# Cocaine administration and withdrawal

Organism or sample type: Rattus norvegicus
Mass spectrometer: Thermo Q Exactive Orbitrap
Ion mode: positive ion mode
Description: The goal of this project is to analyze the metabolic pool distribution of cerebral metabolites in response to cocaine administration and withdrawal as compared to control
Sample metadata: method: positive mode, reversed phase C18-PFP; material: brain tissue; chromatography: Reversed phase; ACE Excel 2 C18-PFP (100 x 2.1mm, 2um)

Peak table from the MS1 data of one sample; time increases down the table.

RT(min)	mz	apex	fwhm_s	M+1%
0.56	262.7	5.3e4	3	-
0.56	474.1	5.0e4	3	-
0.56	286.6	5.0e4	4	-
0.56	459.3	4.6e4	2	-
0.56	701.1	4.4e4	4	65
0.56	545.1	4.2e4	2	-
0.56	516.8	4.2e4	4	54
0.56	590.6	3.4e4	5	-
0.56	423.3	3.4e4	3	-
0.56	252.5	3.3e4	2	-
0.56	566.0	3.2e4	4	-
0.56	334.7	3.2e4	3	-
0.56	460.2	3.1e4	4	-
0.56	499.8	3.1e4	3	-
0.56	401.5	6.7e4	4	-
0.56	414.6	5.8e4	2	-
0.56	86.3	4.4e4	3	-
0.56	486.9	4.2e4	5	-
0.56	572.6	4.2e4	2	-
0.56	645.3	3.9e4	2	-
0.56	499.0	3.8e4	3	-
0.56	651.2	3.4e4	3	-
0.56	255.0	3.1e4	3	-
0.56	557.7	3.0e4	4	-
0.57	265.2	8.4e4	3	27
0.57	217.0	4.6e4	5	-
0.57	472.2	3.9e4	2	-
0.57	584.9	3.6e4	4	-
0.57	403.8	3.2e4	3	-
0.57	815.8	3.0e4	2	-
0.57	427.8	3.0e4	4	-
0.57	582.5	3.0e4	3	-
0.58	301.0	6.0e4	2	-
0.58	400.1	5.5e4	3	-
0.58	691.2	4.5e4	4	-
0.58	547.9	3.8e4	7	-
0.58	728.1	3.3e4	4	-
0.58	518.8	3.3e4	6	-
0.58	215.1	1.2e5	2	-
0.58	171.0	1.0e5	4	-
